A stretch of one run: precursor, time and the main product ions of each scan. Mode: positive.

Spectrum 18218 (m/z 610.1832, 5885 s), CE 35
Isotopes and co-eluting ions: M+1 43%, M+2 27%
strong (>30%): 355.1444
medium (5-30%): 221.1451 267.0513 281.1583
weak (<5%): 371.0912

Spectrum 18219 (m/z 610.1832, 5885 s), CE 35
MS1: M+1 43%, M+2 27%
strong (>30%): 355.1474
medium (5-30%): 221.0811 267.0251 281.1378 356.1678
weak (<5%): 268.0628 370.9832

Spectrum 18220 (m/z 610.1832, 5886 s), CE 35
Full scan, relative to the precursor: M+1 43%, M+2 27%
strong (>30%): 355.1547 356.1473 357.1479
medium (5-30%): 221.0711 267.0259 268.1583 269.0434 281.0962 282.1433 284.8879 371.0498 372.0957 593.6314
weak (<5%): 578.0344

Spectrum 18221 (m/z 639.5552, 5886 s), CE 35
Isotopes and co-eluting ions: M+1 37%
strong (>30%): 371.3490 389.4593 407.0029 611.6163 620.8702 621.5701
medium (5-30%): 369.1910 387.2651 388.7777 405.2020 406.2655 593.4014 603.6047 607.4993

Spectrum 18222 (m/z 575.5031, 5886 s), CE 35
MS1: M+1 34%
strong (>30%): 319.3338 556.7408 557.5485
medium (5-30%): 175.2200 239.1252 297.3079 323.2458 385.2612 487.5903 500.7946 501.4888 515.4749 529.3138 547.3431

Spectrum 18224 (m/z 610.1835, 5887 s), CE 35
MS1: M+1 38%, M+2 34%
strong (>30%): 355.1293
medium (5-30%): 221.0707 267.1123 281.1038
weak (<5%): 285.0381 370.9905

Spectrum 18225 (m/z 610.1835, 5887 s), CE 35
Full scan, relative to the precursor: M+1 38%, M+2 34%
strong (>30%): 355.1231
medium (5-30%): 267.0292 281.0827 356.1636
weak (<5%): 221.0862 370.9924

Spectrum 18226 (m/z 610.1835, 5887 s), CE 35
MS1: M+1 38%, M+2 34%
strong (>30%): 355.1454 356.1390 357.1018
medium (5-30%): 221.0740 267.0019 268.0637 269.0817 281.1047 282.1638
weak (<5%): 371.0027 372.0388 373.0297 567.4202 593.5938

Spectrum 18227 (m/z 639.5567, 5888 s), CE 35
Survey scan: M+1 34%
strong (>30%): 389.4120 620.6985 621.5325
medium (5-30%): 369.3962 387.3165 388.6865 405.1708 406.4568 407.2356 579.5447 593.2281 603.6069 607.2714 611.6772

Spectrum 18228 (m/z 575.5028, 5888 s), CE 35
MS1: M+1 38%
strong (>30%): 263.2633 319.2468 557.5462
medium (5-30%): 239.1740 245.0475 393.2455 487.5642 501.3854 511.1740 515.5804 517.5416 529.4521 556.4046 558.4915

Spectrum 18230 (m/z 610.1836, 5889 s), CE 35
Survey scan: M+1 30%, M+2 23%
strong (>30%): 355.1445
medium (5-30%): 221.0813 267.1090 281.0897
weak (<5%): 284.9611 371.0662

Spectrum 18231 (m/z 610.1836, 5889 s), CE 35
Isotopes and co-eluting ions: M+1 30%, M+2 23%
strong (>30%): 355.0547
medium (5-30%): 221.1350 267.0022 281.1568 356.0922
weak (<5%): 267.9871 370.9625

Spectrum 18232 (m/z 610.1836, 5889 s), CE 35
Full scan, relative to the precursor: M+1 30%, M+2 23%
strong (>30%): 355.1372 356.1370 357.1047
medium (5-30%): 221.1076 266.9999 268.0533 269.1084 281.0654 282.1093 593.4987
weak (<5%): 222.1521 284.8723 371.0817 372.0475

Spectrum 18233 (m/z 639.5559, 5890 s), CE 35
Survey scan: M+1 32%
strong (>30%): 389.3038 407.0324 620.8238 621.5888
medium (5-30%): 369.3561 371.2628 387.2286 406.2761 551.6078 575.3912 579.5582 603.5462 607.2939 611.7249

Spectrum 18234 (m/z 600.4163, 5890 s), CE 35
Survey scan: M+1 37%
strong (>30%): 415.3484 581.6304 582.6140
medium (5-30%): 207.1054 255.1795 273.3344 347.3878 379.3098 383.3773 539.4859 551.0327 554.0089 564.5799 583.4844

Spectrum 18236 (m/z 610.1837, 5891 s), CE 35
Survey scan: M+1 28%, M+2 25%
strong (>30%): 355.0979
medium (5-30%): 221.0902 267.0350 281.1102
weak (<5%): 285.0210 371.0772 591.5109

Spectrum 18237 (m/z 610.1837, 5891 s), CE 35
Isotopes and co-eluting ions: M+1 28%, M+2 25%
strong (>30%): 355.1293
medium (5-30%): 221.1451 267.0328 281.1022 356.1858 370.9986
weak (<5%): 268.0268 284.9583

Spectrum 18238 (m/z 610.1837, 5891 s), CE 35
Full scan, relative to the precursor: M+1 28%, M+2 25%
strong (>30%): 355.0828 356.1305 357.2076
medium (5-30%): 221.0430 267.0167 268.0028 269.1164 281.0757 282.1927 371.0214 372.0242
weak (<5%): 284.9323 567.5119 593.4230

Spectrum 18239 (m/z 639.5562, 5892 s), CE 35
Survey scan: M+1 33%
strong (>30%): 389.2893 407.0914 620.6688 621.5322
medium (5-30%): 369.3158 371.3430 387.2594 406.4661 410.4615 449.2084 564.5331 603.5024 607.2520 611.5867

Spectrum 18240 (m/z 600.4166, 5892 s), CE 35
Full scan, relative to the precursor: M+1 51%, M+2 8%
strong (>30%): 255.1922 362.2606 415.4543 564.6401 581.4861 582.4548
medium (5-30%): 273.3353 281.2014 347.3218 383.3782 549.3247 563.5449 567.4953 583.2995

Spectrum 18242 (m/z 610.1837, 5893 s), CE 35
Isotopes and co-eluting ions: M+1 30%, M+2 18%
strong (>30%): 355.1042
medium (5-30%): 221.0946 267.0558 281.1803
weak (<5%): 285.0370 371.0593

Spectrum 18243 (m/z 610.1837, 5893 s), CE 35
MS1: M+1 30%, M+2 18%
strong (>30%): 355.1063
medium (5-30%): 266.9984 281.1867 356.1188 370.9946
weak (<5%): 221.0583 268.0901

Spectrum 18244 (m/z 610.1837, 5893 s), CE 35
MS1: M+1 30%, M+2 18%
strong (>30%): 355.1411 356.1144 357.1641
medium (5-30%): 221.1104 266.9877 268.0700 269.1105 281.0928 282.1268 370.9505 372.1473 567.5275 593.7454
weak (<5%): 222.1548

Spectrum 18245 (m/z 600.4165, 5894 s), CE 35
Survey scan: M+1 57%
strong (>30%): 581.6459 582.4747
medium (5-30%): 255.1957 365.3777 415.3103 439.3934 445.2222 456.4492 554.5942 555.5581 563.7733 564.7853 567.3959 583.3416

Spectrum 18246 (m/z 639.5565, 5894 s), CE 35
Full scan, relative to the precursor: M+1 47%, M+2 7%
strong (>30%): 389.3655 406.9045 620.7663 621.5925
medium (5-30%): 205.1046 369.4100 371.2710 387.1791 579.4097 593.4891 603.4774 607.6069 611.5104 622.5833

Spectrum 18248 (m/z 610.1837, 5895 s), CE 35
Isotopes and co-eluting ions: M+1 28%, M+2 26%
strong (>30%): 355.1099
medium (5-30%): 221.0621 267.1277 281.1573
weak (<5%): 285.0107 371.0193

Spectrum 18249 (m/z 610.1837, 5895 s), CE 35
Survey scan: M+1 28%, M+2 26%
strong (>30%): 355.1146
medium (5-30%): 221.1294 266.9892 281.1180 356.1075
weak (<5%): 268.0306 371.0207

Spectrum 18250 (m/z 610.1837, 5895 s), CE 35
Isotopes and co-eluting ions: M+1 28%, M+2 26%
strong (>30%): 355.1152 356.1475 357.1260
medium (5-30%): 221.0469 267.0746 268.0522 269.1006 281.0605 282.1282 593.6077
weak (<5%): 283.2333 284.9858 371.0717 372.0655

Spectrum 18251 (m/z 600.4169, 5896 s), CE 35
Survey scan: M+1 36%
strong (>30%): 581.4318 582.5452
medium (5-30%): 220.9349 255.2032 289.2009 344.2592 347.2947 360.2881 362.2429 411.3770 415.3878 471.4620 564.6071 583.4720

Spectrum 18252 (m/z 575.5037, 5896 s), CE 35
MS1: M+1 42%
strong (>30%): 263.3289 556.7255 557.5809
medium (5-30%): 239.2433 445.2757 487.4898 501.4503 502.4820 513.5780 515.5161 517.5844 529.3809 530.6619 539.7067

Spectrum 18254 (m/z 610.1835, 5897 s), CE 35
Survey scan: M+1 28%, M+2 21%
strong (>30%): 355.2016
medium (5-30%): 221.1680 267.0101 281.0905
weak (<5%): 284.9794 371.0286

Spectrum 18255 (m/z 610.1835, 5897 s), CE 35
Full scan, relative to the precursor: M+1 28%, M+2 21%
strong (>30%): 355.0667
medium (5-30%): 221.1806 267.0197 281.1244 356.0994
weak (<5%): 371.0456

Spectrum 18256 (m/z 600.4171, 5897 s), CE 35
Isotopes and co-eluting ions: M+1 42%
strong (>30%): 581.5844 582.5386
medium (5-30%): 197.1514 255.2440 347.3507 360.4387 362.2989 372.3354 415.2881 439.2980 539.5018 564.5110 567.4967 583.5711

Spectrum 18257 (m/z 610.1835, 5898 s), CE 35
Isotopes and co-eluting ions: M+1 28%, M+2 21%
strong (>30%): 355.0919 356.1059 357.1108
medium (5-30%): 221.0335 267.0425 268.0273 269.0835 281.1058 282.1056 593.4616
weak (<5%): 284.9216 371.0678 372.0696 567.3212

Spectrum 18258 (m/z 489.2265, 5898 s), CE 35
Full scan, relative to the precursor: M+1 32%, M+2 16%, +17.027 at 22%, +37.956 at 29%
strong (>30%): 401.0658
medium (5-30%): 229.0864 293.2088 369.2680 383.1743 418.1283 429.4574 470.4971 471.4027
weak (<5%): 207.2087 209.1359 247.0942 265.1756 418.9144

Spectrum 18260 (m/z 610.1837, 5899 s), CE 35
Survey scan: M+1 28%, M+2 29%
strong (>30%): 355.0964
medium (5-30%): 221.1617 267.0355 281.0714 371.0558

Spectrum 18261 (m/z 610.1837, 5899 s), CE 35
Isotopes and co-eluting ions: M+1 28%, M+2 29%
strong (>30%): 355.1138
medium (5-30%): 221.0762 267.0154 281.1326 356.1198 371.0142
weak (<5%): 268.0459

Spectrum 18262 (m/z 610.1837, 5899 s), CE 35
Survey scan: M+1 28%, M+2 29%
strong (>30%): 355.1383 356.1473 357.0712
medium (5-30%): 221.1004 266.9943 268.0479 269.0523 281.1517 282.1082 370.9844 593.5795
weak (<5%): 283.1120 372.0400 577.8361

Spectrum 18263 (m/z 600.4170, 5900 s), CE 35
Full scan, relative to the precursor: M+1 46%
strong (>30%): 581.5350 582.5375
medium (5-30%): 233.2260 347.2948 360.4250 362.3324 365.3908 377.2702 415.3915 439.2293 550.6165 563.5320 564.5890 567.4981

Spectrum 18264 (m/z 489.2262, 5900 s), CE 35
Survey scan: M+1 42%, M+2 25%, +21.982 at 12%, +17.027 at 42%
strong (>30%): 383.2956 401.1878
medium (5-30%): 229.1357 247.0575 263.2583 265.0735 293.1747 369.2382 470.3585 471.4968
weak (<5%): 207.0907 209.1370 429.4546

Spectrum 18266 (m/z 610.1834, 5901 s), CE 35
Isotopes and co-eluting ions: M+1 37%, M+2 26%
strong (>30%): 355.0736
medium (5-30%): 221.1045 267.0523 281.0791
weak (<5%): 371.0171

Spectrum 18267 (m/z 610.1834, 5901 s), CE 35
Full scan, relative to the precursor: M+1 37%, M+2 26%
strong (>30%): 355.1051
medium (5-30%): 267.0475 281.0971 356.1212 371.1150
weak (<5%): 221.1520 268.0431

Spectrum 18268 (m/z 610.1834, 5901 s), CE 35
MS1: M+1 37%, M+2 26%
strong (>30%): 355.1284 356.1578 357.1018
medium (5-30%): 221.0637 267.0215 268.0383 269.1070 281.1488 282.0966 283.1202 593.4486
weak (<5%): 222.2156 371.0287 372.0057

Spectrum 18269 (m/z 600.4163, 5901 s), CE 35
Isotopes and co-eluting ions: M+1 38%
strong (>30%): 255.1780 365.3732 564.5822 567.5374 581.5916 582.6157 583.5702
medium (5-30%): 285.2929 327.1414 347.2346 360.3512 362.3821 415.3995 439.4376

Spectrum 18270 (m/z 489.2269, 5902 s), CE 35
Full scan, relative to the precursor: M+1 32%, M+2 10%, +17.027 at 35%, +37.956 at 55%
strong (>30%): 383.2607 401.0680
medium (5-30%): 207.1947 209.1199 229.1297 247.1139 265.1150 293.0865 369.2190 470.4388 471.4821
weak (<5%): 157.0065 429.4613 461.4270

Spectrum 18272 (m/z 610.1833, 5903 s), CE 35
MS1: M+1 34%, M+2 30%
strong (>30%): 355.1240
medium (5-30%): 221.0437 267.1133 281.1642
weak (<5%): 371.0914

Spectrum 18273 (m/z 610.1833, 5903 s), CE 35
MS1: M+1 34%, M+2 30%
strong (>30%): 355.1395
medium (5-30%): 221.1230 267.0295 281.0980 356.1324
weak (<5%): 268.0406 370.9991

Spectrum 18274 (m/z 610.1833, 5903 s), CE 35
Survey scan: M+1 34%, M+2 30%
strong (>30%): 355.1432 356.1130 357.1139
medium (5-30%): 221.0676 222.1321 266.9697 268.0368 269.1139 281.1223 282.0709
weak (<5%): 371.0101 372.0626 373.0163 577.9776

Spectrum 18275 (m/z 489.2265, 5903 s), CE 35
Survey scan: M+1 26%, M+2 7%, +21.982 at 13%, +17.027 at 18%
strong (>30%): 401.1140
medium (5-30%): 207.1085 209.1689 229.1376 247.1430 265.2423 293.1888 369.3041 383.2208 470.5219 471.4318
weak (<5%): 203.1574

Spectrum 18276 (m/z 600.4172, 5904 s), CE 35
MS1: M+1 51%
strong (>30%): 362.1962 365.2755 564.5298 567.8314 581.6006 582.5737
medium (5-30%): 255.2458 299.3235 347.1981 471.8391 551.5511 563.6710 567.0551 583.4613

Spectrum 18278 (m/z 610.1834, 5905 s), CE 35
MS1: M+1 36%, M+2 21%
strong (>30%): 355.1006
medium (5-30%): 221.1731 267.0674 281.1488
weak (<5%): 371.0801

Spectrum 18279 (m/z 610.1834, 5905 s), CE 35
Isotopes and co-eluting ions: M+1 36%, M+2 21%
strong (>30%): 355.0909
medium (5-30%): 221.0815 267.0297 281.0925 356.1406
weak (<5%): 268.0702 371.0216

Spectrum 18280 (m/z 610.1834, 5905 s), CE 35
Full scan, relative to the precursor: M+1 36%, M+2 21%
strong (>30%): 355.1553 356.1165 357.0712
medium (5-30%): 221.0626 267.0667 268.0363 269.1239 281.0704 282.1111 371.0466
weak (<5%): 372.1846 373.1660 577.9182 593.4118

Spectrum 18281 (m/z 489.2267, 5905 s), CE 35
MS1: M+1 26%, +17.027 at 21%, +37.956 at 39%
strong (>30%): 401.0740
medium (5-30%): 229.0725 247.2282 293.2001 369.2684 383.2520 471.4622
weak (<5%): 207.1414 209.2328 265.1121 443.2083 470.4813

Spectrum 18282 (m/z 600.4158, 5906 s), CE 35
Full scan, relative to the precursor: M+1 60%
strong (>30%): 365.3040 564.5844 581.5447 582.5240
medium (5-30%): 270.3262 334.3614 362.4443 415.3543 439.4129 474.4841 541.5352 550.4125 555.1044 583.4321

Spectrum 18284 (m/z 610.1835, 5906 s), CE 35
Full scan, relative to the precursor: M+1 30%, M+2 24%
strong (>30%): 355.0891
medium (5-30%): 221.1329 267.0207 281.1520
weak (<5%): 284.9327 370.9937 577.0903

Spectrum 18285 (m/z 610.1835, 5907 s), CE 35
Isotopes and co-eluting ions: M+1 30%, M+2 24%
strong (>30%): 355.1090
medium (5-30%): 221.1255 267.0354 281.0652 356.1921
weak (<5%): 268.0953 284.9233 371.0845

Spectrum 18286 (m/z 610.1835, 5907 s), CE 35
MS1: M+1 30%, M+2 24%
strong (>30%): 355.1614 356.1600 357.1075
medium (5-30%): 221.0922 267.0221 268.0421 269.0587 281.1223 282.1517 370.9743 593.5992
weak (<5%): 283.1790 372.0060 577.9940

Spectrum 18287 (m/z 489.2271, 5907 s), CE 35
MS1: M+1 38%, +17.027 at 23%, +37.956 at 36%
strong (>30%): 401.1611
medium (5-30%): 209.1363 229.1288 265.1730 293.1077 369.2590 383.2002 429.4739 470.5637 471.5338
weak (<5%): 202.9762 207.1543 247.1061

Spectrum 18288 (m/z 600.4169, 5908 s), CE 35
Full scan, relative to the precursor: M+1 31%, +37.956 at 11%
strong (>30%): 567.5754 581.5571 582.5905
medium (5-30%): 255.1693 311.2170 327.3745 344.3207 351.1672 362.2495 415.3710 439.3754 549.6155 553.5242 564.8422

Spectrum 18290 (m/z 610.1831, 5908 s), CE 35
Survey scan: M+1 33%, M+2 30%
strong (>30%): 355.1099
medium (5-30%): 221.1424 267.0329 281.1785
weak (<5%): 285.0289 370.9518

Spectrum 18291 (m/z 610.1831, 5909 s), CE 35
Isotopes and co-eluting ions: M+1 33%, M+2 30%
strong (>30%): 355.1036
medium (5-30%): 221.1357 267.0368 281.1049 356.2076
weak (<5%): 268.0945 371.0379

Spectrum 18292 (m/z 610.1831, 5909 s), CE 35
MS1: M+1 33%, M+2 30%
strong (>30%): 355.1417 356.1772 357.0981
medium (5-30%): 221.1357 266.9984 268.0446 269.1132 281.1517 282.1232 372.0590 593.5882
weak (<5%): 283.0949 370.9562 577.8501

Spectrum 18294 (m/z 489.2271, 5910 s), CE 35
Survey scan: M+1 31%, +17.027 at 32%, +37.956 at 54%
strong (>30%): 401.0826
medium (5-30%): 209.0671 229.0522 247.0633 293.1343 369.1667 383.2404 418.6523 471.4336
weak (<5%): 207.2301 470.4281

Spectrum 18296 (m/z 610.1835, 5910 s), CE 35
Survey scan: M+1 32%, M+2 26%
strong (>30%): 355.1218
medium (5-30%): 221.0662 267.0350 281.1529
weak (<5%): 285.0815 371.0034

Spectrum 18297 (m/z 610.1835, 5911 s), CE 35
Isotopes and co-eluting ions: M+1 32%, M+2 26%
strong (>30%): 355.1459
medium (5-30%): 267.0058 281.1020 356.1208
weak (<5%): 221.1408 268.1058 371.0996

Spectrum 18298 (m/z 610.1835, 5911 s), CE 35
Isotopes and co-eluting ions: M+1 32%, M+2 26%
strong (>30%): 355.1556 356.1793 357.1888
medium (5-30%): 221.1510 267.0367 268.0931 269.1053 281.0933 282.1680 372.0720 593.5424
weak (<5%): 283.1402 284.8679 371.0822

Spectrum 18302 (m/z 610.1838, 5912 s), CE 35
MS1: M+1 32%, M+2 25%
strong (>30%): 355.1841
medium (5-30%): 221.0256 267.1028 281.1113
weak (<5%): 284.9688 371.1194 576.9539

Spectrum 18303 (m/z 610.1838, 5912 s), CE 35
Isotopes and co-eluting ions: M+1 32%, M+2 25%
strong (>30%): 355.1348
medium (5-30%): 221.0659 267.0571 281.1888 356.1371
weak (<5%): 268.0965 370.9927

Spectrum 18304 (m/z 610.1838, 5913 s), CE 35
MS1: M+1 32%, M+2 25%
strong (>30%): 355.1192 356.1694 357.1263
medium (5-30%): 221.0527 267.0627 268.0673 269.1506 281.0928 282.1787 593.5038
weak (<5%): 283.1240 371.0677 372.0942 577.8608

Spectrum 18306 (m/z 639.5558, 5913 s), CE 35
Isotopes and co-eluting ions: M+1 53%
strong (>30%): 389.4421 406.8172 621.5768
medium (5-30%): 202.0267 369.4075 371.3033 387.1443 388.7302 579.2790 581.5933 603.5223 607.3810 611.5884 620.8298

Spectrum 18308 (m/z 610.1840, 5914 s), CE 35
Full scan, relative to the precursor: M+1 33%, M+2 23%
strong (>30%): 355.1743
medium (5-30%): 267.0294 281.0838
weak (<5%): 221.1391 285.0166 371.0185

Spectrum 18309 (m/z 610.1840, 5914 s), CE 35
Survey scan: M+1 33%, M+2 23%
strong (>30%): 355.1126
medium (5-30%): 221.1313 267.0281 281.1166 356.1588 371.0028
weak (<5%): 268.1047

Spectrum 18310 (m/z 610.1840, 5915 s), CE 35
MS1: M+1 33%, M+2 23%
strong (>30%): 355.1458 356.1744 357.1976
medium (5-30%): 221.0491 267.0594 268.0304 269.1041 281.0750 282.1505 593.5605
weak (<5%): 222.0862 283.1784 371.0583 372.0511

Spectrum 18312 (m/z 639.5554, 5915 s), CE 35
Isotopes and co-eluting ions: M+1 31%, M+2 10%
strong (>30%): 389.2455 406.8395 621.4984
medium (5-30%): 369.3614 371.3031 387.4091 421.4096 429.9680 551.1419 579.6385 581.5411 607.5867 611.5455 620.6135

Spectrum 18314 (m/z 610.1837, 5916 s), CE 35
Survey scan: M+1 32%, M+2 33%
strong (>30%): 355.0969
medium (5-30%): 221.0680 267.0192 281.1758
weak (<5%): 285.0051 371.0887

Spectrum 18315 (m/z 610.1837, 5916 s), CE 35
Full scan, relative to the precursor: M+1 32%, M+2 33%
strong (>30%): 355.1248
medium (5-30%): 221.1319 267.0069 281.1076 356.1060
weak (<5%): 268.0413 371.0031

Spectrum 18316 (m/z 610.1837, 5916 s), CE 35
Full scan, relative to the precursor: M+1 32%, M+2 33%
strong (>30%): 355.1719 356.1217 357.1107
medium (5-30%): 267.0221 268.0048 269.0283 281.1612 282.1607 593.5871
weak (<5%): 221.0750 283.0728 284.9643 372.0237 578.0359

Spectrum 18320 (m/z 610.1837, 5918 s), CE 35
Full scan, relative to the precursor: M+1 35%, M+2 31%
strong (>30%): 355.1049
medium (5-30%): 221.1643 267.0366 281.1091
weak (<5%): 284.9988 370.9890

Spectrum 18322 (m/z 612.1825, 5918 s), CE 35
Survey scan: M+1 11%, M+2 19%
strong (>30%): 355.1388 356.0793 357.0648
medium (5-30%): 221.1156 266.9821 267.9803 269.0980 281.1224 282.0956 371.9885 593.7700
weak (<5%): 283.0095 371.0376 373.0801

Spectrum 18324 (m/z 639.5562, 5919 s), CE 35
strong (>30%): 389.4366 621.5154
medium (5-30%): 369.3754 371.2947 387.2105 406.3712 407.0988 447.1107 579.4522 581.4686 603.6561 607.3100 611.6776 620.5517

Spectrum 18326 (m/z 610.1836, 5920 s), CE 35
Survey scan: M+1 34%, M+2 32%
strong (>30%): 355.0889
medium (5-30%): 221.1022 267.1096 281.0989
weak (<5%): 285.0504 370.9893

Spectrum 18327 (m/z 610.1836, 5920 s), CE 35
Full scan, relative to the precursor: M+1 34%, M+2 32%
strong (>30%): 355.1390
medium (5-30%): 221.0757 266.9886 281.1140 356.0908 370.9700
weak (<5%): 268.0459

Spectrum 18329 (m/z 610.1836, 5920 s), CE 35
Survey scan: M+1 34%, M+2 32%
strong (>30%): 355.1041 356.1320 357.0881
medium (5-30%): 221.0659 267.0240 268.0357 269.1272 281.1210 282.1107 371.9418
weak (<5%): 222.0500 284.8203 371.0222 593.5238

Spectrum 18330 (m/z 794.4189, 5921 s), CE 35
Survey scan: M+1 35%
strong (>30%): 646.8890 647.5760 665.3929 719.4858
medium (5-30%): 297.2943 417.3627 467.4084 485.5200 544.4175 572.3375 629.4108 775.5902 776.5500
weak (<5%): 663.6060

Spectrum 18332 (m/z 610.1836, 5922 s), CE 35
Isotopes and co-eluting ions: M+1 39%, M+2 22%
strong (>30%): 355.1063
medium (5-30%): 221.0606 267.0320 281.0976
weak (<5%): 284.9968 371.0050

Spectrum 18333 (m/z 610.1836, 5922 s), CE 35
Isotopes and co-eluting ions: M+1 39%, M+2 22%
strong (>30%): 355.1154
medium (5-30%): 221.0874 267.0635 281.0757 356.1060
weak (<5%): 268.1064 370.9437

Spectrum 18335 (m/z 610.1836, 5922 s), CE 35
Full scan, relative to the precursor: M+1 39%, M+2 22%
strong (>30%): 355.1075 356.1052 357.0953
medium (5-30%): 221.0864 267.0809 268.0278 269.0669 281.1371 282.1021 372.0256 577.9891
weak (<5%): 222.1675 370.9777 373.0797

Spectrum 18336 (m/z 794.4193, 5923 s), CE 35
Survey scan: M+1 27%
strong (>30%): 647.3824 665.1885 719.5694
medium (5-30%): 417.3127 519.3395 544.3099 572.1990 718.9485 775.6592 776.5714
weak (<5%): 310.2868 459.4291 537.4488 777.2742

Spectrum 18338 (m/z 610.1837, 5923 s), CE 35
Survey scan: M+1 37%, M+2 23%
strong (>30%): 355.1227
medium (5-30%): 221.0878 267.0151 281.0899
weak (<5%): 284.9393 370.9832

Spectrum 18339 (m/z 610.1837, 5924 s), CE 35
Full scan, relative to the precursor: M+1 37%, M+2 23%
strong (>30%): 355.1042
medium (5-30%): 221.1226 267.0192 281.1190 356.1674 371.0010
weak (<5%): 268.1494 285.0450

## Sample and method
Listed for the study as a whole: Petroselinum crispum, blank sample
Mass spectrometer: LTQ-FT (Thermo Fisher Scientific)
Sample: organism: Petroselinum crispum; tissue: root; treatment: cultivation shelf grown, 34S labeled
Title: LC-MS analysis of parsley
